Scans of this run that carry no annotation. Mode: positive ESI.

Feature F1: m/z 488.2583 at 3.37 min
'84.0418' '138'
'86.0941' '386'
'102.0522' '187'
'110.0674' '49'
'120.0768' '53'
'132.0981' '73'
'139.0461' '40'
'143.1132' '40'
'155.0781' '55'
'155.1138' '83'
'157.0565' '149'
'166.0455' '62'
'166.0821' '52'
'181.0557' '189'
'183.1075' '165'
'198.0822' '70'
'199.0663' '391'
'200.1338' '214'
'201.1182' '44'
'209.0502' '143'
'215.1346' '34'
'216.0925' '341'
'217.0940' '40'
'226.0766' '691'
'227.0620' '141'
'228.1288' '60'
'244.0865' '1000'
'245.0901' '115'
'245.1792' '174'
'294.1375' '356'
'295.1393' '71'
'311.1638' '114'
'312.1490' '98'
'339.1583' '43'
'357.1675' '80'
'407.2192' '66'

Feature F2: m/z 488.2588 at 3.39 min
'84.0423' '164'
'86.0939' '406'
'102.0526' '213'
'110.0684' '61'
'120.0774' '50'
'132.0730' '48'
'132.0982' '99'
'136.0724' '65'
'143.1136' '108'
'155.0778' '55'
'155.1135' '96'
'157.0561' '143'
'166.0455' '59'
'166.0821' '60'
'171.1089' '70'
'181.0563' '222'
'183.1085' '137'
'198.0808' '78'
'199.0659' '313'
'200.1342' '217'
'201.1184' '59'
'209.0502' '184'
'215.1336' '54'
'216.0916' '313'
'226.0759' '648'
'227.0606' '144'
'228.1270' '76'
'243.1030' '62'
'244.0864' '1000'
'245.0888' '132'
'245.1806' '167'
'294.1378' '334'
'295.1393' '51'
'311.1623' '121'
'312.1478' '121'
'357.1696' '82'

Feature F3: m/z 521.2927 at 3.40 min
'70.0635' '259'
'86.0941' '733'
'120.0771' '285'
'136.0717' '148'
'157.0934' '388'
'157.1291' '927'
'158.0896' '161'
'158.1330' '91'
'159.0735' '127'
'167.0770' '237'
'169.1292' '794'
'175.1140' '313'
'185.0873' '391'
'185.1237' '1000'
'186.1251' '143'
'187.1394' '213'
'195.0704' '91'
'197.1231' '377'
'201.1170' '175'
'215.1332' '197'
'229.1203' '140'
'243.1272' '95'
'246.1483' '131'
'266.1435' '100'
'272.1532' '135'
'280.1586' '119'
'284.1535' '127'
'298.1679' '231'
'343.1622' '214'
'360.1908' '215'
'385.7201' '495'
'386.2210' '238'
'420.2314' '90'
'429.2343' '155'
'459.2442' '163'
'473.2717' '270'

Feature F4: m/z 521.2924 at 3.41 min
'70.0636' '279'
'86.0941' '976'
'102.0523' '170'
'120.0772' '480'
'136.0724' '197'
'157.0933' '467'
'157.1294' '1000'
'158.0887' '208'
'159.0768' '157'
'167.0773' '227'
'169.1291' '771'
'173.1233' '117'
'175.1136' '395'
'185.0870' '386'
'185.1235' '895'
'186.0851' '141'
'187.1386' '323'
'197.1232' '487'
'201.1167' '196'
'215.1335' '196'
'228.1284' '124'
'229.1186' '172'
'246.1495' '141'
'266.1419' '119'
'272.1532' '113'
'280.1583' '136'
'284.1512' '122'
'298.1684' '202'
'329.1726' '116'
'343.1635' '278'
'360.1896' '254'
'385.7184' '438'
'386.2219' '221'
'429.2328' '138'
'459.2443' '147'
'473.2704' '238'

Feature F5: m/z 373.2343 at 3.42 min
'83.0575' '67'
'84.0421' '203'
'86.0943' '1000'
'87.0977' '56'
'101.0686' '108'
'102.0522' '144'
'110.0682' '148'
'120.0769' '120'
'129.0626' '153'
'129.0988' '66'
'131.1131' '132'
'132.0985' '346'
'136.0717' '102'
'141.0613' '115'
'143.1148' '68'
'147.1091' '60'
'152.1029' '102'
'157.1290' '51'
'159.0872' '72'
'166.0823' '51'
'169.1288' '102'
'170.1128' '61'
'188.0655' '132'
'196.1388' '480'
'197.1232' '948'
'198.1245' '95'
'208.0891' '57'
'214.1495' '228'
'215.1331' '449'
'216.1360' '54'
'224.1348' '67'
'225.1180' '113'
'242.1438' '433'
'243.1275' '326'
'245.1793' '61'
'355.2268' '59'

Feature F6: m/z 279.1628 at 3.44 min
'86.0943' '128'
'93.0667' '15'
'103.0513' '115'
'120.0772' '1000'
'121.0803' '74'
'124.0832' '11'
'166.0815' '27'

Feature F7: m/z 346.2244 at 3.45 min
'69.0683' '26'
'74.0581' '158'
'76.0377' '24'
'84.0406' '20'
'84.0784' '26'
'86.0938' '791'
'87.0980' '56'
'101.0677' '100'
'110.0676' '28'
'120.0767' '76'
'124.1092' '20'
'125.1006' '16'
'126.1244' '18'
'129.0995' '14'
'130.0591' '17'
'132.0979' '242'
'136.0704' '19'
'141.1354' '28'
'142.1188' '274'
'143.1159' '80'
'152.1044' '53'
'156.0751' '14'
'157.0918' '14'
'159.0897' '25'
'169.1284' '113'
'174.1066' '35'
'175.1147' '14'
'187.1390' '1000'
'188.1412' '67'
'197.1221' '56'
'199.1759' '14'
'215.1331' '167'
'233.1434' '425'
'234.1452' '27'
'243.1266' '22'
'245.1802' '29'

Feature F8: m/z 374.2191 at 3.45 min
'70.0633' '31'
'72.0803' '29'
'84.0419' '248'
'84.0779' '40'
'86.0941' '849'
'87.0961' '48'
'102.0520' '302'
'110.0678' '44'
'113.0671' '49'
'120.0761' '68'
'129.0616' '82'
'129.0995' '33'
'130.0611' '33'
'132.0983' '216'
'136.0716' '53'
'141.0608' '64'
'143.1131' '42'
'147.1101' '36'
'152.1030' '65'
'155.0742' '34'
'159.0884' '115'
'170.1122' '152'
'187.0836' '30'
'188.0646' '44'
'196.1406' '33'
'197.1232' '754'
'198.1257' '110'
'214.1519' '34'
'215.1331' '1000'
'216.1372' '103'
'225.1167' '75'
'230.1229' '29'
'242.1417' '66'
'243.1276' '250'
'244.1293' '33'
'245.1789' '75'

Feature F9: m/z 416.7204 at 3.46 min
'72.0797' '458'
'84.0780' '112'
'86.0942' '897'
'102.0519' '270'
'110.0678' '216'
'120.0778' '304'
'129.0986' '327'
'130.0606' '120'
'130.0825' '164'
'131.0789' '352'
'132.0784' '203'
'136.0714' '195'
'141.0989' '242'
'143.1130' '117'
'147.1081' '288'
'155.0773' '116'
'156.0716' '124'
'159.0859' '1000'
'159.1078' '575'
'160.0886' '112'
'170.0557' '178'
'173.0873' '132'
'173.1241' '177'
'183.1087' '112'
'185.1603' '147'
'187.1028' '222'
'197.1214' '129'
'199.1731' '129'
'200.1345' '125'
'201.0820' '238'
'201.1175' '189'
'215.1343' '143'
'229.1485' '125'
'288.1107' '509'
'288.1636' '168'
'333.1814' '277'

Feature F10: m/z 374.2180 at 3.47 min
'84.0422' '164'
'84.0790' '34'
'86.0940' '1000'
'87.0975' '42'
'102.0519' '213'
'103.0540' '19'
'110.0676' '83'
'120.0767' '86'
'129.0625' '42'
'129.1000' '32'
'130.0613' '20'
'130.0833' '19'
'131.1136' '44'
'132.0976' '288'
'136.0733' '22'
'141.0620' '45'
'147.1079' '25'
'152.1028' '46'
'157.1288' '43'
'159.0866' '52'
'170.1131' '91'
'187.0804' '22'
'197.1230' '454'
'198.1245' '56'
'199.1759' '24'
'201.1171' '37'
'208.0921' '21'
'215.1329' '626'
'216.1362' '53'
'217.1269' '22'
'225.1157' '51'
'242.1416' '65'
'243.1268' '457'
'244.1288' '52'
'245.1777' '40'
'261.1346' '18'

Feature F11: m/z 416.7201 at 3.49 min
'70.0632' '115'
'72.0789' '89'
'84.0411' '92'
'84.0786' '171'
'86.0940' '1000'
'102.0524' '92'
'110.0682' '317'
'120.0768' '453'
'129.0984' '202'
'130.0832' '207'
'132.0776' '104'
'136.0722' '179'
'138.0875' '123'
'141.0975' '121'
'143.1140' '289'
'147.1078' '300'
'155.0778' '163'
'155.1131' '130'
'156.0728' '86'
'158.0880' '91'
'159.0856' '313'
'159.1082' '113'
'171.1091' '99'
'173.0863' '138'
'173.1240' '190'
'175.1124' '99'
'185.1627' '109'
'197.0988' '140'
'199.1736' '140'
'200.1327' '135'
'201.1182' '263'
'215.1331' '145'
'223.1028' '86'
'260.1899' '91'
'273.1174' '201'
'343.1642' '114'

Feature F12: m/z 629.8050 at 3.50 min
'84.0420' '50'
'86.0939' '228'
'102.0518' '91'
'157.0566' '58'
'158.0881' '35'
'175.1138' '116'
'181.0554' '73'
'199.0652' '154'
'199.1746' '59'
'200.1327' '77'
'201.1175' '74'
'202.0769' '35'
'209.0493' '66'
'216.0914' '166'
'226.0757' '402'
'227.0606' '74'
'228.1280' '36'
'229.1118' '84'
'244.0856' '1000'
'245.0876' '127'
'272.1280' '60'
'289.1523' '45'
'294.1359' '123'
'311.1621' '151'
'312.1482' '65'
'329.1723' '49'
'339.1567' '132'
'342.1914' '60'
'357.1671' '276'
'358.1689' '47'
'360.1884' '55'
'407.2164' '44'
'425.2283' '53'
'474.2286' '82'
'561.2578' '297'
'562.2603' '89'

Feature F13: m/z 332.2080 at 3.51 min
'70.0638' '41'
'84.0405' '49'
'84.0785' '50'
'86.0943' '644'
'87.0532' '61'
'103.0509' '39'
'110.0669' '151'
'119.0574' '33'
'120.0777' '306'
'128.1035' '152'
'129.0963' '55'
'130.0606' '55'
'132.0403' '39'
'132.0990' '56'
'136.0722' '50'
'143.1143' '36'
'148.0340' '36'
'157.0915' '38'
'159.0885' '42'
'166.0812' '123'
'173.1237' '1000'
'174.0851' '33'
'174.1253' '72'
'177.0952' '51'
'178.1270' '39'
'179.0319' '37'
'201.1201' '98'
'219.1265' '41'
'225.0699' '68'
'225.0945' '39'
'245.1822' '36'
'259.1110' '139'
'260.1028' '38'
'291.1363' '137'
'302.1152' '88'
'315.1207' '37'

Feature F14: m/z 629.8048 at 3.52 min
'84.0419' '53'
'86.0940' '263'
'102.0517' '105'
'157.0563' '63'
'158.0869' '48'
'175.1137' '134'
'181.0554' '76'
'183.1076' '45'
'199.0659' '167'
'199.1744' '71'
'200.1335' '101'
'201.1179' '105'
'209.0493' '64'
'216.0912' '176'
'226.0757' '414'
'227.0624' '95'
'229.1120' '98'
'244.0854' '1000'
'245.0879' '139'
'272.1263' '85'
'289.1545' '50'
'294.1364' '136'
'311.1620' '171'
'312.1490' '70'
'329.1723' '47'
'339.1561' '132'
'342.1923' '64'
'357.1661' '266'
'358.1695' '43'
'360.1872' '50'
'407.2159' '44'
'425.2301' '44'
'457.2016' '41'
'474.2293' '85'
'561.2581' '306'
'562.2606' '78'

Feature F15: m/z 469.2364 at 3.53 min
'83.0577' '138'
'84.0418' '152'
'86.0937' '373'
'101.0678' '108'
'104.0493' '258'
'110.0673' '112'
'116.0673' '85'
'120.0773' '128'
'129.0615' '205'
'136.0715' '1000'
'137.0742' '85'
'141.0614' '117'
'143.1135' '196'
'152.1011' '119'
'158.0878' '208'
'169.1280' '220'
'171.1088' '83'
'172.1030' '93'
'175.1135' '279'
'189.0622' '158'
'196.1388' '654'
'197.1226' '619'
'198.1261' '92'
'214.1482' '493'
'215.1065' '223'
'221.0866' '81'
'224.1329' '145'
'232.1325' '174'
'242.1426' '91'
'302.1440' '165'
'356.1533' '87'
'378.1671' '216'
'395.1919' '321'
'396.1945' '88'
'460.2326' '140'
'460.7323' '109'

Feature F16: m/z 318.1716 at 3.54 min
'72.0799' '29'
'81.0707' '30'
'84.0796' '28'
'86.0937' '330'
'87.0961' '32'
'103.0502' '38'
'110.0671' '38'
'118.0612' '22'
'120.0763' '134'
'129.0959' '19'
'130.0610' '179'
'130.0831' '33'
'132.0765' '390'
'133.0773' '26'
'136.0724' '29'
'142.0605' '79'
'144.0765' '369'
'145.0783' '39'
'146.0552' '318'
'157.1297' '85'
'158.0744' '20'
'159.0585' '31'
'159.0867' '1000'
'160.0900' '85'
'161.0920' '23'
'170.0545' '133'
'171.0571' '34'
'188.0646' '940'
'189.0668' '107'
'201.1182' '34'
'202.0787' '17'
'205.0901' '87'
'227.1460' '19'
'301.1416' '20'
'302.1415' '17'
'316.1835' '25'

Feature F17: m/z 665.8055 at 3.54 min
'70.0650' '79'
'84.0420' '74'
'86.0940' '295'
'102.0523' '109'
'110.0676' '111'
'120.0777' '237'
'129.0992' '101'
'136.0708' '333'
'147.1084' '95'
'159.0858' '236'
'166.0809' '82'
'173.1234' '1000'
'174.1262' '134'
'175.1142' '121'
'183.1075' '96'
'187.1398' '81'
'197.1220' '124'
'201.1162' '567'
'215.1333' '220'
'216.0930' '106'
'226.0773' '120'
'229.1110' '121'
'229.1483' '100'
'231.0940' '79'
'242.1415' '74'
'243.1259' '157'
'244.0869' '136'
'249.1165' '91'
'255.1377' '186'
'272.1649' '376'
'330.1575' '111'
'399.2135' '181'
'403.2010' '154'
'531.2565' '267'
'646.2783' '298'
'647.2824' '106'

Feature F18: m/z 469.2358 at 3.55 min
'83.0578' '136'
'84.0415' '267'
'86.0937' '589'
'101.0672' '122'
'104.0497' '370'
'110.0676' '137'
'116.0676' '113'
'120.0765' '324'
'129.0611' '214'
'129.0986' '92'
'136.0714' '1000'
'137.0748' '164'
'141.0620' '149'
'143.1127' '248'
'152.1022' '131'
'158.0871' '313'
'159.0870' '109'
'169.1288' '257'
'172.1031' '109'
'175.1136' '342'
'189.0634' '178'
'196.1386' '766'
'197.1229' '713'
'198.1247' '89'
'214.1482' '585'
'215.1067' '310'
'217.1306' '126'
'224.1322' '150'
'232.1335' '178'
'242.1420' '94'
'302.1433' '198'
'356.1534' '89'
'378.1663' '236'
'395.1919' '325'
'460.2314' '102'
'460.7301' '115'

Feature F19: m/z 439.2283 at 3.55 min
'84.0777' '138'
'86.0937' '941'
'102.0522' '110'
'110.0673' '828'
'116.0666' '91'
'120.0772' '210'
'129.0979' '452'
'130.0614' '81'
'130.0935' '79'
'136.0722' '135'
'144.0725' '84'
'147.1082' '81'
'156.0706' '78'
'158.0869' '137'
'159.0870' '689'
'160.0884' '91'
'172.0660' '113'
'175.1138' '550'
'183.1073' '112'
'187.1379' '190'
'193.1015' '92'
'195.0830' '85'
'199.1758' '81'
'211.1078' '87'
'215.1321' '111'
'221.0972' '148'
'226.1120' '136'
'239.1071' '184'
'244.1235' '117'
'286.1798' '189'
'301.1075' '103'
'303.2047' '1000'
'304.2078' '179'
'324.1364' '156'
'401.2024' '85'
'407.1679' '98'

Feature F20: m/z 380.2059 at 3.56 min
'74.0567' '91'
'84.0389' '54'
'84.0809' '88'
'86.0940' '724'
'91.0512' '55'
'101.0689' '40'
'110.0666' '250'
'111.0705' '40'
'120.0399' '100'
'120.0773' '662'
'121.0786' '94'
'126.1234' '47'
'129.0978' '64'
'130.0830' '90'
'136.0707' '87'
'142.1177' '187'
'143.1136' '103'
'147.1044' '41'
'155.0721' '39'
'158.0898' '52'
'159.0875' '47'
'166.0592' '49'
'166.0816' '420'
'167.0826' '40'
'187.1383' '1000'
'188.1437' '73'
'201.1147' '58'
'215.1327' '94'
'221.1225' '137'
'222.0791' '40'
'234.1168' '40'
'235.1036' '52'
'249.1138' '70'
'267.1241' '272'
'378.1908' '40'
'380.2108' '46'

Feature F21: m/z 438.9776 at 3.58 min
'84.0778' '218'
'86.0937' '1000'
'87.0525' '86'
'87.0969' '77'
'110.0673' '834'
'120.0761' '161'
'127.0455' '63'
'129.0982' '558'
'130.0609' '65'
'132.0768' '65'
'158.0871' '104'
'159.0865' '662'
'160.0898' '103'
'172.0659' '78'
'173.1227' '104'
'175.1138' '529'
'183.1060' '76'
'187.1389' '136'
'193.1030' '76'
'195.0824' '93'
'199.1741' '65'
'201.1182' '72'
'215.1327' '88'
'221.0970' '124'
'222.0946' '69'
'224.1117' '78'
'226.1115' '119'
'229.1479' '70'
'239.1060' '166'
'286.1777' '174'
'301.1033' '81'
'303.2043' '877'
'304.2066' '153'
'324.1356' '184'
'418.2249' '74'
'425.1786' '66'

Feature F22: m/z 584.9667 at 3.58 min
'84.0784' '83'
'86.0936' '810'
'102.0515' '87'
'110.0671' '544'
'120.0769' '172'
'129.0981' '241'
'136.0715' '122'
'141.0979' '78'
'159.0865' '493'
'172.0655' '146'
'175.1120' '440'
'183.1076' '222'
'187.1018' '80'
'187.1382' '123'
'195.0800' '74'
'199.1737' '92'
'200.1324' '156'
'201.1182' '102'
'211.1023' '139'
'215.1320' '195'
'227.1695' '73'
'228.1259' '215'
'229.1123' '94'
'229.1470' '80'
'239.1055' '158'
'244.0860' '88'
'286.1773' '109'
'301.1039' '184'
'303.2041' '1000'
'304.2083' '151'
'324.1339' '113'
'325.1373' '67'
'401.2009' '75'
'505.2551' '128'
'576.2911' '321'
'577.3035' '102'

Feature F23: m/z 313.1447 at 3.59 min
'70.0607' '14'
'84.0793' '13'
'86.0932' '96'
'91.0509' '13'
'102.0499' '11'
'103.0508' '60'
'110.0672' '157'
'111.0684' '13'
'120.0764' '1000'
'121.0800' '86'
'136.0734' '18'
'138.0596' '18'
'146.0538' '16'
'156.0728' '73'
'166.0565' '59'
'166.0813' '36'
'176.0771' '69'
'194.0849' '29'
'204.0703' '23'
'221.0964' '166'
'222.0976' '21'
'223.1482' '14'
'232.0636' '11'
'239.1047' '50'
'240.1066' '16'
'249.0903' '113'
'250.0763' '57'
'251.0825' '12'
'267.0402' '10'
'267.0994' '189'
'268.1049' '21'

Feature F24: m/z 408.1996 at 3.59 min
'83.0576' '85'
'84.0423' '158'
'84.0774' '86'
'86.0939' '754'
'101.0678' '67'
'102.0516' '156'
'110.0676' '164'
'120.0770' '1000'
'121.0790' '117'
'129.0618' '57'
'129.0988' '63'
'130.0817' '69'
'132.0973' '56'
'136.0711' '100'
'146.0899' '69'
'152.1039' '55'
'156.0715' '65'
'159.0863' '107'
'166.0817' '569'
'167.0825' '119'
'169.1278' '49'
'170.1116' '56'
'186.0843' '148'
'188.0661' '54'
'196.1381' '125'
'197.1213' '191'
'214.1477' '63'
'215.1320' '434'
'230.1224' '183'
'231.1037' '447'
'239.1068' '50'
'243.1264' '115'
'259.0990' '55'
'267.1028' '65'
'277.1083' '384'
'278.1136' '67'

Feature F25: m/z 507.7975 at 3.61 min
'70.0631' '132'
'72.0786' '279'
'84.0415' '161'
'86.0933' '1000'
'101.0675' '143'
'110.0653' '111'
'120.0766' '572'
'129.0984' '216'
'136.0708' '263'
'147.1073' '230'
'159.0869' '146'
'166.0815' '387'
'183.1440' '110'
'185.1585' '912'
'199.1729' '109'
'201.1163' '244'
'202.0751' '128'
'213.1523' '277'
'215.1317' '280'
'226.0742' '202'
'228.1255' '174'
'229.1483' '140'
'231.1044' '277'
'243.1249' '147'
'244.0850' '216'
'260.1880' '152'
'276.1254' '622'
'277.1097' '452'
'279.1245' '134'
'294.1360' '177'
'295.0939' '152'
'313.1045' '325'
'315.1569' '178'
'331.1141' '233'
'426.1832' '142'
'444.1936' '128'

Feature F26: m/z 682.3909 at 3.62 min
'86.0935' '111'
'120.0765' '71'
'136.0712' '84'
'157.0927' '119'
'169.1277' '120'
'185.0860' '240'
'185.1592' '45'
'187.1021' '276'
'197.1218' '155'
'201.1167' '53'
'213.1528' '53'
'215.1333' '46'
'229.1081' '46'
'229.1484' '47'
'246.1140' '74'
'256.1551' '54'
'266.1415' '118'
'274.1102' '141'
'284.1514' '915'
'285.1546' '141'
'286.1667' '72'
'296.1156' '42'
'310.2012' '147'
'369.2372' '192'
'370.2409' '46'
'379.2232' '49'
'383.2176' '56'
'397.2314' '1000'
'398.2347' '252'
'409.2683' '50'
'468.3024' '172'
'469.3061' '54'
'478.2876' '46'
'496.2969' '687'
'497.2989' '185'
'682.3917' '87'

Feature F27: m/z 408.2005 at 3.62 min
'84.0415' '141'
'86.0938' '771'
'87.0973' '31'
'102.0515' '222'
'103.0517' '40'
'110.0664' '83'
'120.0769' '1000'
'121.0801' '97'
'129.0621' '38'
'129.0962' '36'
'130.0612' '35'
'131.0430' '29'
'132.0964' '33'
'136.0716' '91'
'141.0609' '63'
'156.0717' '39'
'159.0852' '40'
'166.0806' '704'
'167.0840' '71'
'169.1286' '44'
'170.1133' '52'
'186.0852' '90'
'188.0665' '34'
'196.1384' '73'
'197.1229' '167'
'214.1472' '49'
'215.1319' '690'
'216.1348' '70'
'231.1054' '419'
'232.1091' '73'
'243.1261' '189'
'249.1151' '144'
'259.1003' '44'
'277.1094' '403'
'278.1131' '38'
'295.1198' '40'

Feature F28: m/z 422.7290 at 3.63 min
'84.0414' '48'
'84.0778' '89'
'86.0936' '425'
'88.0360' '46'
'102.0511' '86'
'120.0763' '175'
'129.0977' '107'
'130.0820' '173'
'141.0975' '165'
'147.1079' '216'
'156.0725' '122'
'156.0963' '350'
'157.0554' '56'
'157.0993' '44'
'181.0547' '66'
'183.1069' '105'
'184.0919' '50'
'199.0649' '110'
'199.1730' '49'
'200.1323' '134'
'201.1166' '1000'
'202.1200' '107'
'216.0903' '119'
'226.0746' '206'
'227.0607' '51'
'228.1256' '73'
'229.1109' '54'
'235.1123' '46'
'244.0845' '485'
'245.0889' '67'
'253.1218' '52'
'260.1884' '120'
'294.1351' '44'
'339.1531' '42'
'357.1652' '131'
'358.1622' '42'

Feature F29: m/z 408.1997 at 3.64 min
'72.0799' '45'
'84.0416' '152'
'86.0938' '873'
'87.0964' '59'
'102.0513' '328'
'103.0534' '62'
'110.0681' '47'
'120.0765' '1000'
'121.0790' '80'
'129.0993' '45'
'132.0975' '40'
'136.0716' '286'
'137.0763' '35'
'141.0609' '59'
'146.0901' '35'
'159.0837' '59'
'166.0808' '722'
'167.0850' '89'
'170.1122' '98'
'173.1228' '46'
'186.0853' '55'
'188.0651' '59'
'196.1380' '56'
'197.1229' '239'
'214.1477' '36'
'215.1320' '930'
'216.1360' '92'
'231.1051' '401'
'232.1071' '49'
'243.1269' '134'
'249.1144' '139'
'249.1504' '46'
'259.0973' '36'
'277.1089' '408'
'278.1114' '69'
'279.1617' '41'

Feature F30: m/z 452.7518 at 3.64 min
'70.0631' '284'
'86.0930' '480'
'110.0673' '799'
'120.0760' '446'
'129.0986' '107'
'136.0712' '430'
'143.1131' '87'
'156.0712' '1000'
'157.0753' '112'
'159.0869' '79'
'165.0489' '141'
'166.0547' '83'
'166.0816' '76'
'167.0769' '128'
'172.0648' '112'
'182.0748' '142'
'184.1012' '114'
'187.1362' '224'
'188.0966' '100'
'198.0803' '127'
'201.1163' '185'
'212.0964' '294'
'215.1310' '152'
'216.0905' '254'
'223.1017' '79'
'223.1475' '104'
'235.1112' '410'
'253.1210' '654'
'295.1262' '103'
'308.1620' '96'
'313.1389' '226'
'329.1719' '147'
'388.1476' '75'
'405.1757' '76'
'422.2000' '94'
'426.2219' '88'

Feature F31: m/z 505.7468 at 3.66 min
'70.0626' '36'
'84.0781' '22'
'86.0933' '114'
'102.0514' '30'
'103.0503' '30'
'110.0673' '29'
'120.0766' '1000'
'121.0802' '85'
'129.0976' '64'
'130.0813' '42'
'136.0708' '35'
'147.1079' '64'
'159.0856' '37'
'166.0804' '25'
'171.1077' '28'
'187.1380' '32'
'197.1223' '41'
'199.1010' '103'
'215.1318' '158'
'227.0952' '95'
'229.1467' '68'
'240.1268' '23'
'243.1256' '59'
'249.1155' '74'
'258.1366' '85'
'263.1332' '25'
'267.1404' '174'
'268.1429' '38'
'276.1453' '86'
'277.1096' '97'
'295.1347' '49'
'328.1426' '22'
'373.1953' '292'
'374.1993' '68'
'474.2403' '90'
'475.2425' '26'

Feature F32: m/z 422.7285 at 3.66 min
'70.0629' '58'
'84.0407' '92'
'84.0780' '96'
'86.0937' '556'
'102.0515' '66'
'110.0669' '220'
'120.0762' '477'
'129.0972' '209'
'130.0615' '59'
'130.0818' '128'
'136.0719' '127'
'141.0987' '164'
'147.1081' '215'
'156.0708' '396'
'156.0964' '319'
'157.0551' '57'
'157.0993' '59'
'159.0855' '82'
'166.0825' '71'
'187.0647' '88'
'199.0654' '77'
'199.1734' '72'
'200.1330' '167'
'201.1165' '1000'
'202.1181' '89'
'211.0984' '58'
'215.1313' '54'
'216.0932' '109'
'226.0764' '217'
'227.0587' '71'
'228.1267' '55'
'235.1097' '191'
'244.0843' '401'
'253.1213' '290'
'260.1870' '104'
'357.1631' '90'

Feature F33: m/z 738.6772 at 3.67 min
'72.0788' '232'
'86.0934' '963'
'102.0514' '316'
'110.0677' '383'
'120.0765' '449'
'129.0977' '375'
'130.0817' '234'
'136.0717' '276'
'147.1076' '544'
'201.1167' '246'
'215.1316' '354'
'218.1419' '302'
'219.1434' '237'
'243.1274' '311'
'244.0852' '305'
'283.0947' '318'
'301.1046' '313'
'305.1717' '622'
'318.6655' '337'
'389.6836' '1000'
'390.1848' '525'
'416.7088' '233'
'420.1950' '863'
'421.1984' '287'
'425.2191' '404'
'437.2005' '351'
'439.2156' '701'
'439.7161' '355'
'519.2614' '623'
'551.2401' '708'
'552.2382' '254'
'664.3192' '645'
'665.2831' '284'
'665.3166' '278'
'666.3240' '868'
'667.3290' '316'

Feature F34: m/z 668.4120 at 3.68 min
'70.0631' '44'
'84.0781' '24'
'86.0939' '176'
'110.0688' '35'
'120.0764' '108'
'129.0978' '37'
'130.0450' '25'
'136.0717' '75'
'147.0711' '182'
'147.1077' '26'
'159.0845' '30'
'169.1290' '25'
'185.1581' '174'
'187.1008' '25'
'197.1216' '52'
'201.1159' '44'
'213.1527' '710'
'214.1557' '86'
'215.1311' '108'
'217.0742' '28'
'227.0971' '46'
'242.1435' '24'
'243.1258' '41'
'244.1217' '1000'
'245.0706' '58'
'245.1228' '138'
'246.1243' '34'
'258.0995' '27'
'326.2330' '491'
'327.2358' '93'
'343.1872' '84'
'344.1900' '27'
'358.1504' '32'
'397.3032' '49'
'425.3002' '97'
'668.4152' '36'

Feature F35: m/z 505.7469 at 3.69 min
'70.0630' '25'
'84.0783' '19'
'86.0940' '109'
'102.0508' '29'
'103.0509' '35'
'120.0765' '1000'
'121.0795' '96'
'129.0976' '45'
'130.0813' '28'
'136.0711' '31'
'147.1075' '65'
'159.0863' '37'
'166.0806' '22'
'171.1059' '26'
'185.1582' '31'
'187.1368' '23'
'197.1212' '48'
'199.1009' '108'
'201.1162' '23'
'215.1320' '124'
'227.0946' '83'
'229.1457' '27'
'240.1269' '23'
'243.1258' '43'
'245.1052' '19'
'249.1147' '83'
'258.1355' '82'
'267.1394' '162'
'268.1432' '35'
'276.1451' '77'
'277.1086' '100'
'295.1342' '35'
'373.1955' '278'
'374.1989' '47'
'474.2386' '66'
'475.2455' '18'

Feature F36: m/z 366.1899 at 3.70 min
'72.0771' '46'
'84.0401' '35'
'84.0763' '71'
'86.0936' '462'
'95.0703' '33'
'103.0500' '62'
'110.0678' '81'
'120.0760' '783'
'121.0799' '71'
'128.1008' '112'
'129.0999' '48'
'130.0789' '54'
'132.0948' '49'
'134.0893' '37'
'135.1135' '34'
'136.0713' '123'
'144.0727' '37'
'149.0210' '46'
'156.0724' '41'
'159.0866' '100'
'162.0839' '36'
'166.0808' '54'
'170.0522' '61'
'172.1123' '45'
'173.1219' '1000'
'174.1250' '62'
'197.0029' '39'
'201.1167' '98'
'202.1137' '45'
'207.0644' '35'
'207.1046' '76'
'219.1274' '74'
'251.0972' '62'
'273.1008' '34'
'276.2008' '42'
'279.1621' '45'

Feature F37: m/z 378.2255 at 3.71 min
'69.0677' '28'
'70.0627' '92'
'72.0783' '226'
'86.0935' '1000'
'87.0964' '52'
'103.0502' '21'
'104.0485' '52'
'110.0674' '32'
'120.0764' '570'
'121.0795' '41'
'129.0974' '19'
'132.0973' '38'
'136.0710' '34'
'143.1126' '39'
'146.0536' '25'
'159.0876' '23'
'166.0798' '128'
'167.0818' '21'
'169.1276' '53'
'172.1089' '170'
'176.1024' '71'
'183.1430' '33'
'185.1587' '677'
'186.1605' '57'
'187.1366' '33'
'188.0670' '41'
'212.0945' '36'
'213.1520' '57'
'217.1295' '157'
'218.1325' '40'
'219.1380' '23'
'229.1464' '92'
'233.1542' '31'
'263.1319' '24'
'265.1454' '80'
'279.1658' '38'

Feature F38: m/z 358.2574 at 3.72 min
'69.0665' '41'
'84.0782' '21'
'86.0933' '1000'
'87.0961' '62'
'91.0515' '14'
'103.0522' '18'
'107.0486' '14'
'110.0679' '42'
'120.0765' '84'
'130.0604' '39'
'132.0988' '34'
'136.0714' '46'
'141.0952' '15'
'147.1087' '17'
'156.0732' '26'
'181.0873' '15'
'183.1081' '18'
'199.1375' '21'
'199.1737' '600'
'200.1773' '39'
'201.1173' '23'
'220.1341' '15'
'227.1658' '88'
'228.0824' '14'
'245.1778' '105'
'246.1802' '17'
'294.0804' '16'

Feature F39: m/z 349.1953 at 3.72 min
'72.0779' '54'
'83.0598' '33'
'84.0774' '50'
'86.0932' '585'
'87.0973' '39'
'110.0673' '1000'
'111.0694' '59'
'120.0767' '467'
'121.0819' '45'
'124.1082' '66'
'130.0598' '69'
'136.0823' '102'
'138.0608' '38'
'148.0827' '47'
'156.0704' '69'
'157.1277' '230'
'159.0856' '53'
'166.0541' '82'
'166.0797' '61'
'169.1290' '113'
'178.1223' '71'
'181.1023' '143'
'188.0634' '34'
'192.0699' '108'
'201.1150' '85'
'209.0958' '226'
'217.1284' '62'
'223.1465' '96'
'235.1037' '33'
'251.1418' '88'
'294.1246' '37'
'296.1462' '40'
'316.2134' '46'
'322.1216' '51'
'322.1778' '63'
'340.1319' '158'

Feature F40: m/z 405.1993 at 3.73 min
'70.0634' '72'
'85.0367' '91'
'86.0937' '301'
'110.0666' '112'
'115.0463' '374'
'120.0757' '1000'
'121.0785' '83'
'130.0610' '200'
'132.0754' '657'
'133.0797' '69'
'136.0709' '426'
'143.1115' '108'
'144.0757' '137'
'156.0702' '89'
'158.0797' '193'
'159.0856' '743'
'160.0889' '120'
'164.0730' '58'
'165.0951' '156'
'169.0732' '76'
'170.0555' '167'
'173.1222' '193'
'183.0841' '131'
'186.0885' '56'
'187.0796' '605'
'188.0628' '204'
'191.1111' '102'
'197.1214' '78'
'201.0975' '97'
'205.0898' '66'
'243.1257' '81'
'246.1160' '733'
'247.1212' '109'
'249.1523' '120'
'274.1075' '91'
'301.1404' '141'

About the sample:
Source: Mus musculus
Instrument: maXis
Preparation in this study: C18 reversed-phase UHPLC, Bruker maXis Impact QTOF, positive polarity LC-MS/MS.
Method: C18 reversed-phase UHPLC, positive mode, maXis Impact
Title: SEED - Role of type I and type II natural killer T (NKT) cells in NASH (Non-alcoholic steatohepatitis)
